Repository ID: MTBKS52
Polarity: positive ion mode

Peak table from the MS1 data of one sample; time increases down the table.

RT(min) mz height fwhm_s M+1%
17.49 814.486 3.9e1 2 -
17.49 558.488 3.4e1 11 -
17.49 698.209 2.4e1 4 -
17.49 530.475 2.3e1 4 -
17.50 704.686 4.8e1 5 -
17.50 668.606 4.8e1 7 -
17.50 722.680 4.2e1 6 -
17.50 748.708 3.3e1 6 -
17.50 102.093 2.2e1 8 -
17.50 355.282 1.5e1 4 -
17.50 679.672 4.2e1 4 -
17.50 539.532 3.9e1 4 -
17.50 413.269 3.3e1 4 -
17.50 736.707 3.2e1 2 -
17.51 599.504 3.9e1 6 -
17.51 715.668 3.8e1 5 -
17.51 484.373 2.1e1 4 -
17.51 464.415 1.6e1 3 -
17.52 560.503 5.4e1 7 -
17.52 551.530 5.2e1 6 -
17.52 730.685 3.5e1 4 -
17.52 583.594 3.1e1 17 -
17.52 506.456 2.6e1 5 -
17.53 696.652 5.1e1 8 -
17.53 663.454 4.9e1 7 -
17.53 401.287 3.6e1 7 -
17.53 735.675 3.0e1 4 -
17.54 391.282 2.3e1 4 -
17.54 463.394 1.6e1 4 -
17.55 567.556 4.6e1 2 -
17.55 537.510 4.6e1 8 -
17.55 357.258 4.2e1 6 -
17.55 545.474 3.2e1 4 -
17.55 509.470 2.4e1 3 -
17.55 662.466 2.3e1 6 -
17.55 569.456 1.8e1 6 -
17.55 619.437 1.7e1 6 -
17.55 467.432 1.4e1 5 -
17.55 716.681 4.8e1 5 -
17.55 586.522 4.5e1 9 -
17.55 570.585 3.5e1 13 -
17.55 457.340 1.5e1 6 -
17.56 671.602 4.6e1 4 -
17.56 510.490 4.5e1 9 -
17.56 553.537 4.2e1 12 -
17.56 534.486 4.1e1 6 -
17.56 587.525 3.4e1 5 -
17.56 542.555 3.0e1 3 -
17.56 273.161 2.5e1 3 -
17.57 613.552 3.7e1 4 -
17.57 760.709 3.1e1 4 -
17.57 713.664 2.1e1 4 -
17.57 503.415 2.0e1 6 -
17.58 682.615 4.9e1 7 -
17.58 520.474 3.5e1 5 -
17.59 102.128 4.6e1 7 -
17.59 685.429 4.4e1 5 -
17.59 573.506 3.7e1 4 -
17.59 443.325 3.7e1 14 -
17.59 728.665 3.5e1 2 -
17.59 116.106 2.7e1 5 -
17.60 659.603 5.1e1 3 -
17.60 145.989 3.5e1 2 -
17.60 147.988 1.7e1 6 -
17.60 136.019 1.2e1 6 -
17.61 304.974 2.1e1 7 -
17.61 776.756 1.9e1 8 -
17.61 742.481 1.5e1 5 -
17.61 415.290 2.5e1 8 -
17.61 492.444 2.2e1 4 -
17.61 362.929 2.2e1 7 -
17.61 477.403 1.4e1 4 -
17.62 686.650 5.4e1 5 -
17.62 265.960 5.1e1 7 -
17.62 141.141 5.0e1 4 -
17.62 677.655 4.9e1 4 -
17.62 687.632 4.1e1 4 -
17.62 539.521 3.7e1 7 -
17.62 129.989 3.5e1 18 -
17.63 554.554 5.2e1 3 -
17.63 540.532 5.2e1 6 -
17.63 641.580 5.1e1 3 -
17.63 600.540 4.3e1 6 -
17.63 599.516 3.8e1 5 -
17.63 685.611 3.8e1 5 -
17.63 573.493 3.4e1 6 -
17.63 452.404 1.8e1 4 -
17.63 764.739 1.7e1 5 -
17.64 158.967 5.4e1 8 -
17.64 702.660 4.9e1 6 -
17.64 629.562 4.3e1 3 -
17.64 469.909 2.4e1 3 -
17.64 544.476 2.4e1 4 -
17.65 708.495 4.5e1 7 -
17.65 430.912 2.8e1 6 -
17.65 503.425 2.0e1 4 -
17.65 480.430 1.5e1 4 -
17.66 574.518 5.4e1 15 -
17.66 683.624 4.4e1 4 -
17.66 547.491 4.2e1 8 -
17.66 561.505 4.1e1 19 -
17.66 509.477 2.6e1 5 -
17.66 525.500 3.5e1 4 -
17.66 514.531 1.9e1 5 -
17.67 704.680 5.1e1 3 -
17.67 724.676 4.3e1 3 -
17.67 720.708 4.3e1 3 -
17.67 694.476 3.9e1 7 -
17.67 559.485 3.8e1 18 -
17.67 598.502 3.2e1 7 -
17.67 709.502 3.0e1 7 -
17.67 757.666 2.1e1 3 -
17.67 495.461 1.9e1 5 -
17.68 520.472 3.4e1 5 -
17.68 558.498 3.4e1 5 -
17.69 522.491 5.2e1 6 -
17.69 484.378 2.7e1 4 -
17.69 173.203 1.3e1 4 -
17.70 534.485 5.0e1 8 -
17.70 545.465 3.8e1 8 -
17.70 511.488 2.8e1 8 -
17.70 410.350 2.1e1 7 -
17.70 833.645 1.3e1 5 -
17.71 600.528 5.2e1 7 -
17.71 728.651 4.1e1 6 -
17.71 546.488 3.7e1 3 -
17.71 744.707 3.2e1 5 -
17.71 722.639 3.2e1 3 -
17.71 556.451 1.9e1 3 -
17.71 705.486 1.5e1 3 -
17.71 829.657 1.1e1 5 -
17.72 651.645 4.9e1 6 -
17.72 703.546 2.1e1 5 -
17.72 642.576 5.0e1 5 -
17.72 696.626 5.0e1 6 -
17.72 585.493 3.7e1 6 -
17.72 508.460 3.2e1 7 -
17.72 507.457 2.5e1 3 -
17.72 517.431 2.5e1 4 -
17.72 484.480 2.2e1 2 -
17.72 754.680 1.9e1 5 -
17.73 686.639 5.4e1 9 -
17.73 587.516 4.7e1 15 -
17.73 496.467 3.9e1 12 -
17.73 861.686 1.3e1 5 -
17.74 614.550 5.4e1 8 -
17.74 553.544 4.8e1 5 -
17.74 551.514 4.4e1 4 -
17.74 542.572 2.0e1 6 -
17.75 515.428 1.6e1 5 -
17.76 706.707 5.3e1 5 -
17.76 694.486 4.9e1 3 -
17.76 675.644 4.8e1 7 -
17.76 535.483 4.6e1 11 -
17.76 526.530 4.5e1 4 -
17.76 561.504 4.5e1 4 -
17.76 512.508 4.1e1 4 -
17.76 729.664 3.7e1 4 -
17.76 640.558 3.7e1 3 -
17.76 557.563 1.2e1 4 -
17.77 575.524 5.4e1 5 -
17.77 560.509 4.8e1 4 -
17.77 642.583 4.6e1 3 -
17.77 641.559 4.2e1 7 -
17.77 708.505 3.4e1 3 -
17.77 217.109 3.3e1 9 -
17.77 491.417 2.6e1 3 -
17.77 587.503 5.1e1 6 -
17.77 533.470 4.2e1 3 -
17.77 510.500 3.9e1 4 -
17.77 546.498 3.7e1 4 -
17.77 639.645 3.6e1 4 -
17.77 763.502 2.3e1 5 -
17.78 679.676 3.9e1 3 -
17.82 263.876 3.4e1 2 -
17.82 103.507 2.9e1 2 -
17.83 422.790 4.8e1 3 -
17.83 285.909 4.3e1 3 -
17.83 476.719 3.2e1 3 -
17.83 325.817 2.7e1 5 -
17.84 147.967 3.8e1 3 -
17.86 425.757 3.9e1 5 -
17.86 430.737 2.3e1 5 -
17.87 341.808 4.9e1 5 -
17.88 458.740 3.5e1 3 -
17.88 446.716 2.7e1 4 -
17.88 124.958 2.3e1 9 -
17.88 413.742 2.6e1 5 -
17.88 143.918 1.1e1 3 -
17.89 133.928 3.7e1 4 -
17.90 137.992 2.3e1 4 -
17.91 358.811 4.8e1 5 -
17.92 102.013 1.8e1 12 -
17.92 204.972 1.5e1 3 -
17.92 108.964 1.4e1 4 -
17.93 112.957 4.4e1 4 -
17.93 127.968 2.2e1 4 -
17.93 155.979 1.8e1 4 -
17.94 143.959 4.3e1 8 -
17.94 463.708 1.4e1 3 -
17.94 379.789 9.1e0 3 -
17.94 100.013 8.1e0 3 -
17.94 218.862 7.1e0 5 -
17.94 201.007 3.1e1 5 -
17.94 109.021 2.0e1 11 -
17.94 153.954 1.6e1 4 -
17.94 152.997 1.5e1 4 -
17.94 110.960 1.2e1 4 -
17.95 137.984 4.0e1 4 -
17.95 421.792 1.8e1 6 -
17.95 180.984 1.6e1 4 -
17.96 494.798 3.2e1 6 -
17.96 160.967 1.7e1 5 -
17.96 376.806 1.2e1 5 -
17.96 206.931 1.0e1 3 -
17.97 110.519 3.2e1 11 -
17.97 129.956 2.2e1 7 -
17.97 180.989 1.7e1 6 -
17.98 156.969 4.9e1 10 -
17.98 406.786 2.2e1 3 -
17.99 262.858 2.9e1 7 -
17.99 276.895 2.7e1 2 -
17.99 130.008 2.3e1 6 -
17.99 176.970 1.5e1 5 -
17.99 131.972 2.6e1 10 -
17.99 409.798 1.6e1 4 -
17.99 100.010 9.1e0 3 -
18.00 112.958 4.9e1 12 -
18.00 480.726 2.9e1 7 -
18.00 570.680 1.6e1 5 -
18.00 125.967 1.4e1 9 -
18.00 364.792 1.0e1 3 -
18.00 552.657 9.1e0 3 -
18.01 494.805 3.2e1 8 -
18.02 117.936 2.5e1 17 -
18.03 525.704 2.1e1 6 -
18.03 163.991 1.6e1 5 -
18.03 214.893 1.3e1 4 -
18.03 330.804 1.2e1 5 -
18.04 183.983 2.3e1 6 -
18.04 137.985 1.8e1 3 -
18.04 526.693 5.1e0 5 -
18.05 108.021 5.1e0 3 -
18.06 124.954 8.8e0 4 -
18.06 274.341 8.1e0 4 -
18.06 148.473 8.1e0 5 -
18.06 102.509 5.1e0 6 -
18.07 299.910 3.2e1 4 -
18.07 238.367 2.0e1 6 -
18.07 136.458 1.3e1 7 -
18.08 420.783 1.3e1 7 -
18.08 100.927 6.1e0 6 -
18.09 149.956 3.2e1 7 -
18.09 285.892 1.9e1 7 -
18.09 110.959 9.1e0 3 -
18.09 295.894 9.1e0 5 -
18.10 230.887 1.9e1 10 -
18.10 525.715 1.4e1 4 -
18.10 236.938 1.0e1 9 -
18.10 165.448 8.1e0 4 -
18.11 256.890 2.7e1 5 -
18.11 512.813 2.0e1 5 -
18.11 421.793 1.0e1 9 -
18.11 146.982 9.7e0 5 -
18.12 509.717 1.9e1 9 -
18.12 113.871 9.1e0 4 -
18.13 131.970 2.2e1 4 -
18.13 248.865 1.3e1 4 -
18.13 185.921 1.2e1 4 -
18.14 270.884 2.0e1 8 -
18.14 140.998 1.5e1 4 -
18.14 332.820 8.1e0 6 -
18.16 247.868 2.4e1 4 -
18.16 217.859 2.0e1 6 -
18.16 334.879 9.1e0 4 -
18.16 143.961 5.1e1 16 -
18.16 318.792 4.6e1 5 9
18.16 131.932 1.2e1 8 -
18.16 261.870 1.2e1 6 -
18.17 115.968 5.1e1 22 -
18.17 525.706 1.0e1 4 -
18.17 234.949 1.0e1 3 -
18.17 375.780 7.1e0 4 -
18.17 143.040 6.6e0 8 -
18.17 392.768 5.1e0 3 -
18.18 145.934 3.6e1 3 -
18.18 126.968 1.8e1 6 -
18.19 244.868 3.4e1 4 -
18.19 153.951 8.1e0 3 -
18.20 275.886 2.2e1 5 -
18.21 144.986 1.3e1 3 -
18.21 208.938 6.1e0 5 -
18.21 109.018 6.1e0 6 -
18.21 304.895 2.2e1 4 -
18.22 260.881 2.1e1 5 -
18.22 464.712 8.1e0 3 -
18.22 152.998 7.1e0 3 -
18.23 129.956 1.0e1 4 -
18.24 100.934 7.1e0 8 -
18.24 103.956 7.1e0 6 -
18.25 112.959 3.0e1 13 -
18.25 244.865 2.6e1 7 -
18.25 183.985 1.7e1 6 -
18.25 153.958 7.1e0 4 -
18.26 247.860 1.7e1 5 -
18.26 568.663 6.1e0 3 -
18.27 131.972 2.3e1 12 -
18.27 218.866 1.5e1 5 -
18.27 277.861 7.1e0 4 -
18.28 111.969 4.6e1 5 -
18.28 151.950 6.1e0 7 -
18.29 256.881 2.2e1 6 -
18.30 363.794 5.0e1 3 -
18.31 186.958 4.8e1 16 -
18.31 129.954 7.1e0 4 -
18.32 154.997 3.9e1 6 -
18.32 117.969 8.2e0 3 -
18.32 225.891 8.1e0 5 -
18.32 129.944 5.1e0 4 -
18.32 107.950 9.1e0 5 -
18.32 155.976 6.1e0 3 -
18.32 110.969 6.1e0 4 -
18.33 420.783 7.1e0 5 -
18.33 130.005 6.1e0 4 -
18.33 172.003 6.1e0 5 -
18.34 103.961 5.1e0 4 -
18.35 159.969 4.4e1 11 -
18.35 451.784 7.1e0 4 -
18.37 143.961 5.1e1 13 -
18.37 171.991 9.1e0 8 -
18.37 410.771 8.1e0 5 -
18.38 111.018 1.9e1 7 -
18.38 183.983 9.2e0 4 -
18.38 263.865 3.8e1 17 -
18.39 293.852 9.1e0 5 -
18.39 139.019 5.6e0 4 -
18.39 597.651 5.1e0 6 -
18.40 105.960 6.1e0 6 -
18.41 176.978 6.1e0 5 -
18.42 453.791 1.7e1 4 -
18.42 171.991 9.1e0 8 -
18.44 145.935 4.0e1 5 -
18.44 117.935 3.3e1 13 -
18.45 102.013 9.2e0 5 -
18.46 152.968 5.1e0 2 -
18.47 163.938 1.2e1 3 -
18.49 146.939 1.6e1 5 -
18.49 111.021 1.0e1 4 -
18.49 129.958 9.1e0 4 -
18.50 111.969 2.0e1 2 -
18.51 137.968 1.0e1 4 -
18.51 406.786 6.1e0 3 -
18.52 114.966 2.9e1 8 -
18.52 102.092 1.1e1 4 -
18.52 130.010 1.0e1 3 -
18.52 131.928 7.1e0 3 -
18.52 108.954 7.0e0 7 -
18.53 140.960 1.8e1 4 -
18.54 100.935 2.0e1 4 -
18.54 107.952 1.7e1 8 -
18.55 159.972 2.5e1 3 -
18.55 453.773 1.1e1 5 -
18.55 116.944 7.2e0 5 -
18.56 111.032 6.8e0 3 -
18.59 263.860 2.0e1 5 -
18.59 138.980 6.1e0 4 -
18.59 145.931 4.2e1 8 -
18.59 101.964 1.1e1 5 -
18.59 126.969 8.1e0 2 -
18.59 185.982 6.1e0 3 -
18.60 143.961 4.4e1 45 -
18.62 182.975 2.7e1 5 -
18.62 149.954 7.1e0 3 -
18.65 145.936 4.9e1 4 -
18.65 156.968 5.4e0 5 -
18.65 125.961 5.1e0 4 -
18.65 155.008 1.1e1 5 -
18.66 100.931 2.3e1 9 -
18.66 111.029 6.5e0 6 -
18.67 135.948 3.1e1 14 -
18.67 156.973 7.1e0 6 -
18.68 159.971 2.7e1 4 -
18.68 106.989 6.1e0 6 -
18.70 408.790 2.1e1 4 -
18.70 140.964 7.5e0 4 -
18.70 144.970 1.1e1 3 -
18.71 246.862 2.8e1 4 -
18.71 112.959 1.4e1 6 -
18.71 363.790 9.1e0 4 -
18.72 139.025 8.1e0 3 -
18.74 258.884 3.4e1 9 -
18.74 154.966 1.4e1 5 -
18.75 111.970 1.1e1 8 -
18.75 184.987 9.6e0 6 -
18.77 159.966 1.9e1 6 -
18.77 193.928 1.2e1 3 -
18.77 155.003 1.0e1 3 -
18.78 182.973 1.9e1 4 -
18.79 137.964 8.4e0 6 -
18.79 156.966 7.1e0 5 -
